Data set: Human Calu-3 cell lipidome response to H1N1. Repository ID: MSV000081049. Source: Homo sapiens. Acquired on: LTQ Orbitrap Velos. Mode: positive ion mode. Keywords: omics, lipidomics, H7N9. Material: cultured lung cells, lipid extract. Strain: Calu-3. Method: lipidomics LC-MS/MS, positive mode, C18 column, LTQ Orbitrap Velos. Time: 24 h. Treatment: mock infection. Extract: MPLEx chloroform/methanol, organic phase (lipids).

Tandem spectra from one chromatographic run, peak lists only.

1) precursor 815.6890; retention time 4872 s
183.994 : 100.0
797.629 : 42.7
798.679 : 28.8
559.585 : 19.3
755.582 : 16.3
547.410 : 9.8
521.094 : 8.8
375.707 : 8.3
627.518 : 7.7
718.764 : 7.7
569.474 : 7.6
640.571 : 6.9
757.631 : 6.8
602.383 : 5.7

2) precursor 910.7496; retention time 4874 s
851.586 : 100.0
184.090 : 70.8
892.333 : 57.1
825.695 : 56.2
852.622 : 43.1
627.735 : 31.1
893.463 : 28.6
599.547 : 24.6
850.609 : 21.9
628.641 : 17.3
625.510 : 16.7
880.438 : 16.1
504.400 : 13.7
862.181 : 13.6

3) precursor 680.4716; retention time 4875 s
662.526 : 100.0
663.527 : 90.4
624.376 : 84.5
622.141 : 27.3
620.601 : 26.5
568.457 : 16.2
661.896 : 11.3
569.267 : 9.3
595.502 : 9.2
619.711 : 9.2
618.558 : 8.0
664.256 : 7.8
651.201 : 7.5
616.371 : 6.8

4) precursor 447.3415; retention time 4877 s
289.019 : 100.0
141.084 : 60.3
307.161 : 38.4
429.388 : 21.9
430.333 : 8.6
387.276 : 7.1
389.089 : 5.7
149.023 : 4.9
405.280 : 4.7
431.146 : 3.1

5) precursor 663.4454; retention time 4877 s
495.260 : 100.0
551.321 : 67.6
607.383 : 16.7
439.197 : 13.9

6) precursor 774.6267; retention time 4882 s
184.028 : 100.0
731.487 : 7.3
757.689 : 5.3
756.697 : 3.9

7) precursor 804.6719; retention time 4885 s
183.944 : 100.0
786.608 : 15.9
787.659 : 9.6
761.545 : 5.7
745.439 : 5.0
621.596 : 3.8
744.302 : 3.2
746.623 : 3.2

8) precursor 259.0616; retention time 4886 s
259.062 : 100.0
217.015 : 20.4
114.912 : 19.1
116.967 : 11.6
156.958 : 11.3
121.027 : 5.7
230.245 : 4.5
175.110 : 4.0
174.851 : 3.8
117.028 : 3.1
132.961 : 2.8
205.956 : 2.8
90.054 : 2.5
157.100 : 2.2

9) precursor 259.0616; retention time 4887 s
241.221 : 100.0
199.223 : 72.9
217.061 : 60.3
213.133 : 44.9
231.175 : 40.0
242.186 : 39.1
156.972 : 25.9
185.174 : 18.6
177.192 : 17.0
175.157 : 15.8
227.276 : 14.6
209.099 : 11.6
133.155 : 11.5
161.018 : 10.8

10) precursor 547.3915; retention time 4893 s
305.127 : 100.0
435.225 : 55.0
530.382 : 40.5
529.540 : 26.2
323.174 : 24.2
487.251 : 9.5
417.289 : 8.3
489.308 : 8.1
488.381 : 4.0
538.604 : 4.0
490.231 : 3.4

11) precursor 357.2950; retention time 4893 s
115.038 : 100.0
357.292 : 25.0
287.003 : 17.7
314.922 : 13.9
332.933 : 12.1
296.919 : 8.9
224.976 : 6.9
109.101 : 6.7
95.084 : 6.4
273.974 : 6.1
266.996 : 6.0
286.890 : 5.1
315.009 : 5.0
205.962 : 5.0

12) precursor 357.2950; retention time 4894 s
245.128 : 100.0
339.240 : 48.6
115.059 : 24.6
133.028 : 21.0
297.057 : 20.8
269.204 : 12.5
340.083 : 12.5
265.246 : 9.6
227.160 : 8.5
315.203 : 8.4
298.117 : 7.5
311.167 : 6.6
283.258 : 6.0
299.075 : 5.5

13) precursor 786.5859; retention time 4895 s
183.968 : 100.0
768.742 : 15.3
726.788 : 4.8
503.300 : 4.8
727.587 : 4.7
725.852 : 3.3

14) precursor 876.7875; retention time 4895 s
184.071 : 100.0
577.511 : 46.3
603.526 : 21.0
146.980 : 13.5
185.075 : 13.4
265.249 : 9.4
95.084 : 9.2
109.100 : 7.7
817.599 : 6.9
97.100 : 6.1
693.606 : 6.1
186.076 : 6.0
135.115 : 5.5
247.239 : 3.8

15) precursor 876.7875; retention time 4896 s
817.596 : 100.0
577.497 : 98.9
603.588 : 42.7
876.790 : 16.0
859.728 : 15.1
605.641 : 13.1
858.544 : 11.5
492.534 : 8.3
575.695 : 7.8
818.393 : 7.7
816.676 : 5.7
183.982 : 5.6
578.791 : 4.8
620.224 : 4.3

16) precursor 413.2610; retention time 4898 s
301.129 : 100.0
395.252 : 34.1
353.081 : 14.4
396.311 : 12.9
355.153 : 9.3
255.126 : 7.6
269.094 : 6.6
371.141 : 5.8
189.034 : 4.7
313.128 : 4.1
273.165 : 4.0
171.051 : 3.5
352.271 : 3.4
404.342 : 3.3

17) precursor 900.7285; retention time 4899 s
184.020 : 100.0
601.560 : 81.3
841.714 : 67.6
883.801 : 61.5
840.621 : 37.3
882.916 : 21.9
882.095 : 17.5
605.666 : 14.2
715.739 : 14.1
603.624 : 13.0
575.537 : 10.2
602.460 : 9.0
842.708 : 8.7
627.731 : 8.5

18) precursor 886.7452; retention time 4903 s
183.973 : 100.0
826.713 : 45.3
868.810 : 31.4
185.014 : 17.9
869.780 : 15.4
703.573 : 10.7
799.685 : 8.8
843.955 : 8.3
587.601 : 6.8
868.210 : 6.2
864.468 : 6.0
604.469 : 5.9
630.382 : 5.8
793.892 : 5.3

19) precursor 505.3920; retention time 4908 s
487.358 : 100.0
488.263 : 56.6
445.145 : 40.9
447.260 : 24.6
446.156 : 17.4
470.237 : 11.7
459.254 : 10.2
469.521 : 8.8
387.785 : 8.1
467.355 : 7.1
421.338 : 7.0
417.359 : 6.5
439.012 : 6.0
462.110 : 5.9

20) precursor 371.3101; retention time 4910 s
195.034 : 100.0
129.053 : 90.4
111.043 : 89.9
101.059 : 43.3
285.005 : 21.8
133.084 : 19.5
285.903 : 18.7
116.966 : 17.7
147.063 : 16.2
106.085 : 15.6
268.259 : 14.1
355.066 : 11.7
104.991 : 8.8
328.895 : 7.6

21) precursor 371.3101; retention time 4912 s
259.162 : 100.0
241.141 : 33.5
355.084 : 28.4
147.083 : 24.5
128.999 : 23.9
353.181 : 18.5
354.198 : 9.6
311.051 : 9.1
111.074 : 5.5
329.095 : 4.2
268.325 : 3.5
283.257 : 3.1

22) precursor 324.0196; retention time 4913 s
263.948 : 100.0
264.941 : 46.5
306.340 : 24.5
266.014 : 7.7
307.145 : 5.0
315.299 : 3.3

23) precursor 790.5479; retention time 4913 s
184.071 : 100.0
185.075 : 10.5
128.105 : 5.6
649.507 : 5.2
186.075 : 4.2
133.085 : 3.1

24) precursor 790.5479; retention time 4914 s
605.648 : 100.0
731.630 : 84.3
772.731 : 77.2
747.549 : 65.0
649.601 : 64.7
184.069 : 56.7
773.562 : 33.2
591.464 : 32.2
663.490 : 25.1
534.507 : 23.7
754.734 : 17.0
763.117 : 13.6
705.075 : 11.6
184.866 : 10.7

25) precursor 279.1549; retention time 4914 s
149.021 : 100.0
219.037 : 47.4
95.084 : 29.4
261.217 : 22.7
123.115 : 22.0
218.906 : 20.3
206.972 : 18.0
109.100 : 17.0
123.079 : 15.7
201.044 : 14.6
161.131 : 12.9
149.132 : 12.6
207.971 : 12.5
135.115 : 12.2

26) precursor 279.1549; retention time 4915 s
261.157 : 100.0
205.118 : 91.4
219.164 : 51.9
221.114 : 19.2
262.087 : 17.8
123.005 : 16.1
237.114 : 16.1
233.090 : 12.9
243.168 : 11.8
166.954 : 11.2
149.090 : 10.0
164.142 : 9.4
194.995 : 6.0
159.114 : 6.0

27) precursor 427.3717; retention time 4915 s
111.043 : 100.0
101.059 : 71.6
129.053 : 44.0
312.917 : 9.0
185.115 : 8.8
139.110 : 7.3
330.956 : 4.9
234.109 : 4.8
203.125 : 4.3
300.950 : 3.9
147.063 : 3.8
109.099 : 3.4
121.100 : 3.2

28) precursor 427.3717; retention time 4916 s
269.166 : 100.0
287.171 : 27.7
409.292 : 18.3
128.984 : 16.1
367.101 : 10.5
410.287 : 8.8
315.223 : 6.4
185.102 : 4.3
111.008 : 3.6

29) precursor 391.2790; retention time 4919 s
279.100 : 100.0
148.975 : 81.0
113.074 : 23.7
260.998 : 21.6
167.063 : 18.1
373.219 : 3.4

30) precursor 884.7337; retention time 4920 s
183.997 : 100.0
867.411 : 7.8
825.781 : 5.8
701.739 : 5.1
616.603 : 4.6
824.656 : 4.3
504.513 : 3.2
628.473 : 3.2
627.640 : 3.1

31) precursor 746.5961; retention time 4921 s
184.008 : 100.0
605.605 : 28.9
729.601 : 7.3
547.400 : 6.9
703.591 : 4.9
728.822 : 4.8
686.642 : 4.3

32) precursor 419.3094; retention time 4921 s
149.022 : 100.0
360.834 : 24.9
135.079 : 18.4
275.969 : 8.7
361.167 : 7.7
109.100 : 7.6
123.116 : 5.6
264.982 : 4.9
95.084 : 4.6
237.298 : 4.3
121.946 : 4.1
154.203 : 4.1
406.837 : 4.1
396.905 : 4.0

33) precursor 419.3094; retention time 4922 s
275.104 : 100.0
127.082 : 58.7
293.124 : 40.8
401.344 : 34.1
359.019 : 16.3
402.338 : 15.4
149.068 : 14.7
361.126 : 9.8
360.127 : 6.0
317.077 : 5.2
378.205 : 5.1
71.099 : 3.4
167.065 : 3.2
375.458 : 3.0

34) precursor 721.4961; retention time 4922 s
184.071 : 100.0
185.075 : 21.1
133.084 : 13.8
291.228 : 8.5
186.075 : 6.6
247.202 : 5.8

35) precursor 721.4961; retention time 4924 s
705.540 : 100.0
704.684 : 19.9
184.088 : 13.2
703.785 : 5.8
679.562 : 5.5
662.385 : 5.5
617.531 : 4.4
706.575 : 3.7
364.281 : 3.7
680.638 : 3.6
594.592 : 3.2
663.816 : 3.1

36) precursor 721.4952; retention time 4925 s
184.016 : 100.0
703.320 : 23.3
185.083 : 19.1
661.257 : 17.6
663.282 : 13.2
547.538 : 6.0
678.371 : 5.3
580.327 : 5.3
595.471 : 5.3
704.204 : 5.2
617.292 : 4.9
689.467 : 4.7
662.022 : 4.4
704.966 : 4.1

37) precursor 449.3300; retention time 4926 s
431.400 : 100.0
389.134 : 53.9
391.036 : 49.1
432.295 : 32.3
413.249 : 20.4
433.125 : 12.0
141.187 : 11.4
361.309 : 10.1
309.268 : 9.5
290.166 : 9.5
291.257 : 9.3
179.059 : 9.2
417.340 : 9.0
403.253 : 8.8

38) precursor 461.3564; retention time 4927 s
222.974 : 100.0
149.021 : 63.8
223.975 : 39.5
224.975 : 26.0
179.025 : 23.1
137.999 : 19.7
459.181 : 16.9
403.225 : 16.5
109.100 : 14.2
205.968 : 12.7
161.999 : 12.6
95.084 : 9.0
97.100 : 9.0
329.187 : 7.4

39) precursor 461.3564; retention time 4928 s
461.361 : 100.0
443.324 : 42.8
401.268 : 39.3
444.265 : 38.1
403.156 : 34.1
289.039 : 19.7
387.063 : 7.5
303.173 : 7.4
255.198 : 6.8
432.519 : 6.7
384.277 : 6.5
402.173 : 5.9
275.138 : 5.7
307.279 : 5.5

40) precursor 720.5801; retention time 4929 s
183.972 : 100.0
702.658 : 10.6
703.612 : 6.7
579.637 : 4.9
660.829 : 4.2
701.961 : 4.1
594.464 : 3.4
662.686 : 3.2

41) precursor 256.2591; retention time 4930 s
239.138 : 100.0
238.133 : 84.2
198.190 : 24.6
214.111 : 24.6
196.161 : 18.5
182.079 : 15.7
221.099 : 12.8
210.100 : 9.9
228.137 : 9.1
107.108 : 7.2
142.101 : 6.3
156.108 : 5.8
243.213 : 5.2
194.928 : 5.1

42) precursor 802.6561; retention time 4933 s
183.985 : 100.0
784.838 : 15.3
546.462 : 5.7
772.238 : 5.0
759.798 : 4.6
785.779 : 3.8
742.417 : 3.5

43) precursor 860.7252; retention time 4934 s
184.001 : 100.0
184.999 : 24.3
842.721 : 16.3
801.837 : 12.9
843.788 : 12.2
800.742 : 8.9
773.579 : 6.2
604.761 : 4.0
810.662 : 3.6
186.059 : 3.4

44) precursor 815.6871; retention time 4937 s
797.709 : 100.0
184.035 : 79.2
755.788 : 21.1
798.471 : 17.9
756.749 : 13.9
780.051 : 11.7
577.589 : 9.3
767.823 : 8.3
757.533 : 7.9
726.834 : 7.4
559.813 : 6.4
517.437 : 6.2
455.389 : 5.9
771.588 : 5.8

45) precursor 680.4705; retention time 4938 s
663.396 : 100.0
662.559 : 98.3
624.504 : 61.2
620.520 : 43.0
622.209 : 39.4
661.698 : 30.5
623.302 : 26.3
671.450 : 21.8
583.758 : 21.0
641.317 : 20.6
636.500 : 16.4
522.088 : 15.4
649.807 : 15.1
482.135 : 14.7

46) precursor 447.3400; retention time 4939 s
289.046 : 100.0
141.088 : 51.6
307.130 : 31.1
99.043 : 11.1
85.122 : 8.2
429.408 : 6.8
149.058 : 5.7
387.118 : 5.4
430.331 : 4.8

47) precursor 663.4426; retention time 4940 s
495.260 : 100.0
551.321 : 54.2
439.197 : 17.2
607.383 : 12.8

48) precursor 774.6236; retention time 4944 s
184.022 : 100.0
731.604 : 16.2
756.336 : 6.1
633.494 : 6.0
757.679 : 4.6
675.737 : 4.0
757.052 : 3.6
184.991 : 3.3

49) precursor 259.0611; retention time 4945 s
241.092 : 100.0
217.097 : 34.6
231.226 : 23.4
199.186 : 22.0
183.194 : 13.7
213.254 : 11.8
177.150 : 11.7
171.190 : 10.6
201.094 : 9.5
182.178 : 9.3
175.127 : 8.9
195.116 : 8.3
224.157 : 7.9
199.970 : 7.7

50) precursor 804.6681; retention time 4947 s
183.990 : 100.0
786.835 : 14.4
663.601 : 14.4
744.412 : 11.4
745.743 : 9.8
621.648 : 8.7
185.152 : 8.0
591.489 : 6.6
761.434 : 5.5
746.860 : 5.4
758.659 : 5.3
742.554 : 4.8
566.835 : 4.2
779.781 : 4.0

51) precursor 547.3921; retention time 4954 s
305.061 : 100.0
435.272 : 54.3
530.408 : 40.9
529.613 : 29.5
323.063 : 26.8
487.129 : 13.2
489.242 : 7.8
417.263 : 5.7
538.713 : 4.0
488.185 : 3.7
378.785 : 3.0

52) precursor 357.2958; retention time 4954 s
115.038 : 100.0
287.003 : 19.4
314.922 : 12.3
332.932 : 9.9
296.919 : 9.6
339.263 : 7.9
273.971 : 7.4
315.008 : 7.3
285.002 : 7.0
133.048 : 6.5
149.131 : 5.2
266.997 : 5.1
123.115 : 4.8
184.130 : 4.6

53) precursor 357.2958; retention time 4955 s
245.108 : 100.0
339.222 : 68.8
114.983 : 44.1
133.060 : 29.0
340.206 : 28.3
297.214 : 27.1
299.077 : 17.3
226.993 : 14.0
113.146 : 13.6
269.230 : 13.6
311.224 : 10.6
211.118 : 9.3
296.223 : 8.4
285.253 : 8.1

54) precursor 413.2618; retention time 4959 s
301.100 : 100.0
395.277 : 23.3
352.988 : 11.8
355.178 : 9.6
371.047 : 8.5
396.292 : 6.7
269.246 : 5.6
170.964 : 5.4
255.087 : 3.9
281.120 : 3.7
404.322 : 3.7
325.207 : 3.7

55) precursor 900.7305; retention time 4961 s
184.020 : 100.0
883.784 : 53.9
841.640 : 46.0
601.605 : 43.3
603.688 : 32.9
882.336 : 23.4
883.046 : 13.4
599.550 : 12.7
621.664 : 11.3
840.454 : 11.1
842.774 : 10.5
627.684 : 8.7
520.588 : 7.8
492.410 : 7.8

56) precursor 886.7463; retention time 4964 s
183.973 : 100.0
868.741 : 27.3
185.035 : 25.1
826.424 : 22.8
867.961 : 17.1
798.926 : 16.9
869.830 : 9.5
799.701 : 9.3
658.894 : 9.3
804.219 : 9.3
604.354 : 8.9
561.878 : 7.6
823.925 : 7.6
635.225 : 7.5

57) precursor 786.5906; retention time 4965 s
184.012 : 100.0
768.539 : 13.9
726.553 : 8.2
769.341 : 6.5
728.949 : 6.3
740.636 : 6.0
684.740 : 5.7
670.512 : 4.7
771.488 : 4.7
708.990 : 4.6
744.099 : 4.1
392.442 : 3.5
522.624 : 3.3
750.432 : 3.0

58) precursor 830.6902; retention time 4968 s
183.989 : 100.0
689.829 : 6.5
813.642 : 3.9
812.542 : 3.0

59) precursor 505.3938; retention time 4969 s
487.400 : 100.0
488.317 : 70.1
497.207 : 46.6
445.394 : 36.0
447.419 : 34.4
444.543 : 15.6
417.325 : 11.5
463.108 : 10.8
423.383 : 10.6
461.188 : 8.8
421.040 : 7.7
446.133 : 7.3
496.178 : 7.1
371.301 : 6.8

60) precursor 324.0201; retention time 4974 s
263.986 : 100.0
264.985 : 39.3
305.847 : 33.0
307.018 : 11.3
282.181 : 5.2
249.962 : 5.0
266.141 : 4.9
280.246 : 4.0
212.256 : 3.4
268.293 : 3.4

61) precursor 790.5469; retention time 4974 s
184.071 : 100.0
185.075 : 15.5
128.105 : 7.2
186.075 : 5.3
133.084 : 5.2
164.006 : 4.5
146.980 : 4.0
649.509 : 3.9

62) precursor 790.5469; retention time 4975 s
772.610 : 100.0
731.706 : 88.5
773.516 : 68.5
747.629 : 68.1
649.593 : 66.3
184.029 : 65.8
605.558 : 59.8
591.648 : 55.6
667.583 : 26.3
326.297 : 26.1
732.639 : 21.9
535.830 : 21.3
507.570 : 18.7
730.550 : 18.4

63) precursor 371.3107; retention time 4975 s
111.043 : 100.0
195.033 : 95.1
129.053 : 74.4
101.058 : 44.6
116.967 : 28.2
285.902 : 20.8
268.260 : 19.3
285.006 : 19.3
133.085 : 18.6
106.085 : 15.7
104.991 : 14.9
147.063 : 9.8
328.900 : 8.7
329.080 : 7.3

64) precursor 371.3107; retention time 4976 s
259.176 : 100.0
241.161 : 29.4
355.115 : 28.8
129.026 : 23.8
147.023 : 21.3
353.227 : 18.8
311.001 : 7.4
354.218 : 7.1
328.823 : 5.6
111.067 : 4.3
268.282 : 3.6

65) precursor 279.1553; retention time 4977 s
149.021 : 100.0
219.037 : 41.7
95.084 : 28.4
218.904 : 26.4
261.161 : 24.7
261.217 : 22.6
201.044 : 20.4
123.079 : 19.7
121.099 : 19.5
207.973 : 19.4
205.972 : 18.7
261.133 : 15.7
109.100 : 15.7
123.115 : 15.5

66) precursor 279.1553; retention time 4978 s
261.174 : 100.0
205.104 : 93.8
219.066 : 45.9
262.325 : 42.8
167.031 : 30.5
237.116 : 22.5
149.056 : 22.4
195.088 : 14.3
223.077 : 14.1
243.143 : 13.6
161.868 : 13.2
207.184 : 11.6
215.251 : 11.6
221.093 : 10.4

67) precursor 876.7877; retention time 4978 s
184.071 : 100.0
146.980 : 15.6
95.084 : 14.6
109.100 : 13.8
577.508 : 13.4
185.074 : 13.3
135.115 : 8.6
97.100 : 8.3
121.099 : 6.2
603.524 : 5.7
265.248 : 5.7
186.074 : 5.6
111.116 : 4.8
123.116 : 4.4

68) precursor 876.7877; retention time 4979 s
577.568 : 100.0
817.627 : 58.5
603.694 : 36.8
859.718 : 15.0
858.653 : 12.8
818.691 : 8.1
605.628 : 6.8
602.850 : 5.1
575.552 : 4.1
693.652 : 3.9
578.646 : 3.7
483.484 : 3.3
816.660 : 3.2
184.073 : 3.1

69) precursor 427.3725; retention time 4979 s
111.043 : 100.0
101.059 : 56.9
129.053 : 51.4
312.919 : 7.1
147.063 : 7.0
185.114 : 6.3
203.124 : 6.2
324.323 : 4.6
308.920 : 4.3
353.188 : 4.2
300.952 : 4.1
295.145 : 4.0
139.110 : 4.0
109.100 : 3.7

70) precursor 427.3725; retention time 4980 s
269.158 : 100.0
287.196 : 31.8
128.974 : 13.0
409.314 : 12.8
367.180 : 10.4
315.304 : 6.5
185.052 : 5.9
410.302 : 5.8
369.209 : 3.8
111.003 : 3.2
297.156 : 3.1

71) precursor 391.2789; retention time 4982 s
279.094 : 100.0
148.961 : 88.4
113.081 : 24.1
261.018 : 23.7
167.048 : 18.6
71.086 : 8.0
373.103 : 4.2

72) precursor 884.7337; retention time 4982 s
184.014 : 100.0
867.085 : 13.1
824.717 : 7.3
602.212 : 6.3
825.667 : 5.2
508.479 : 5.1
627.534 : 4.9
618.524 : 4.3
701.781 : 3.5
866.070 : 3.1

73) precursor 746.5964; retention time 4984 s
183.984 : 100.0
605.555 : 34.4
547.370 : 8.2
703.591 : 7.6
729.660 : 5.5
728.715 : 5.0
686.475 : 4.2

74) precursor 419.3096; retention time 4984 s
149.021 : 100.0
135.079 : 25.9
360.834 : 25.0
361.169 : 10.4
121.100 : 7.6
109.100 : 6.2
318.966 : 6.1
224.976 : 4.8
417.314 : 3.9
141.933 : 3.9
401.189 : 3.9
159.823 : 3.8
348.901 : 3.7
377.248 : 3.7

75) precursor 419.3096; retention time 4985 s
275.060 : 100.0
127.115 : 48.7
293.118 : 44.5
401.317 : 34.4
359.051 : 21.4
402.220 : 17.5
148.973 : 13.5
85.108 : 12.3
361.266 : 7.6
289.126 : 4.6
360.141 : 4.2
297.222 : 3.8
317.271 : 3.7
265.282 : 3.3

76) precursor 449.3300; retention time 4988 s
431.316 : 100.0
389.030 : 62.2
390.835 : 52.8
432.217 : 36.1
291.229 : 25.0
413.211 : 17.3
361.192 : 17.2
290.279 : 15.1
405.108 : 14.4
406.164 : 13.7
178.987 : 11.6
362.707 : 9.6
353.128 : 8.9
333.330 : 8.5

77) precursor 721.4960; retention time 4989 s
184.038 : 100.0
185.004 : 28.8
661.469 : 20.2
703.275 : 19.7
663.013 : 15.3
704.201 : 14.1
677.235 : 10.3
561.658 : 7.4
595.354 : 6.8
685.633 : 6.8
594.491 : 6.3
636.386 : 5.8
677.857 : 5.8
686.458 : 5.5

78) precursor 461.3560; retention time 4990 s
222.974 : 100.0
149.021 : 63.7
223.975 : 47.6
137.999 : 23.5
179.025 : 20.4
224.976 : 18.9
459.186 : 15.1
161.998 : 12.1
401.245 : 9.7
205.962 : 8.5
197.035 : 7.3
121.100 : 7.0
123.115 : 6.6
109.100 : 6.4

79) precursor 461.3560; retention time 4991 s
443.271 : 100.0
403.215 : 87.5
401.200 : 68.5
444.244 : 40.7
289.276 : 39.3
303.170 : 37.4
321.238 : 24.8
141.024 : 21.3
402.185 : 21.3
387.251 : 15.1
419.238 : 14.2
415.191 : 13.2
277.164 : 13.0
459.286 : 12.4

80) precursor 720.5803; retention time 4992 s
184.033 : 100.0
720.577 : 26.7
702.670 : 15.4
594.539 : 5.9
703.482 : 5.1
662.580 : 5.0
660.505 : 4.5
711.571 : 4.3
659.763 : 3.8
661.437 : 3.3
675.424 : 3.2
701.828 : 3.2

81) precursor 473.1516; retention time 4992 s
417.214 : 100.0
195.033 : 99.2
361.152 : 70.5
237.080 : 28.9
116.967 : 19.7
320.962 : 10.6
305.090 : 10.4
217.039 : 9.3
109.100 : 4.6
103.074 : 4.3
133.084 : 3.9
266.989 : 3.5
319.106 : 3.4
104.990 : 3.4

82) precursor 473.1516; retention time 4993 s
417.302 : 100.0
237.072 : 56.0
455.172 : 45.5
413.000 : 35.1
415.206 : 23.4
454.336 : 21.0
456.124 : 14.0
427.403 : 13.1
385.209 : 11.3
414.434 : 10.9
430.138 : 7.7
464.731 : 7.1
363.019 : 6.9
431.233 : 5.7

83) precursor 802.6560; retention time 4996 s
183.982 : 100.0
759.408 : 13.1
784.622 : 12.3
785.426 : 7.9
744.487 : 5.2
661.771 : 4.8
760.559 : 4.1
742.547 : 3.9

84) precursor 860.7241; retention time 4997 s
184.077 : 100.0
185.058 : 30.2
842.559 : 25.7
843.799 : 14.9
186.047 : 12.9
801.684 : 10.1
800.399 : 10.1
818.002 : 8.1
604.447 : 7.8
675.786 : 7.7
578.324 : 5.1
773.713 : 4.6
802.970 : 4.3
719.870 : 4.3

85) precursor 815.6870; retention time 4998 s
184.008 : 100.0
797.659 : 41.3
798.572 : 40.0
756.531 : 17.9
559.272 : 14.4
772.591 : 13.5
537.513 : 13.0
757.286 : 12.2
806.988 : 10.8
489.075 : 9.1
385.216 : 8.2
531.778 : 7.8
483.558 : 7.7
185.974 : 7.3

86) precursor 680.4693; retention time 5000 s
662.515 : 100.0
663.555 : 68.8
624.487 : 29.1
644.145 : 21.8
620.337 : 19.7
652.170 : 14.0
621.899 : 13.9
568.378 : 12.7
630.990 : 11.7
584.258 : 11.0
562.353 : 10.3
617.214 : 10.0
582.140 : 9.2
311.311 : 7.8

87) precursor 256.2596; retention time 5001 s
238.066 : 100.0
239.090 : 51.0
196.096 : 46.1
198.179 : 22.1
200.114 : 21.2
214.092 : 17.6
220.077 : 16.9
211.216 : 12.0
210.202 : 9.2
183.082 : 9.1
197.081 : 7.8
171.148 : 7.4
180.209 : 6.6
112.080 : 6.6

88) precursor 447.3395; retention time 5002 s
289.097 : 100.0
141.062 : 66.8
307.194 : 32.4
429.299 : 10.5
99.087 : 9.2
85.122 : 8.2
387.071 : 4.2
430.286 : 4.0
389.249 : 3.7
148.981 : 3.5

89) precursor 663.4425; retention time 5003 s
495.259 : 100.0
551.321 : 56.9
439.198 : 16.4
607.382 : 12.6

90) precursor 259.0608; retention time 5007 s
241.169 : 100.0
242.116 : 63.5
216.959 : 38.5
199.097 : 37.7
175.208 : 22.1
201.089 : 19.6
213.178 : 17.5
215.099 : 14.3
240.055 : 13.6
224.223 : 13.3
231.137 : 12.4
173.117 : 10.8
203.116 : 10.2
99.102 : 10.0

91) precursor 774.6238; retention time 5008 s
183.998 : 100.0
731.584 : 26.9
757.515 : 7.4
756.469 : 7.3
746.562 : 4.3
184.952 : 3.6
509.317 : 3.2
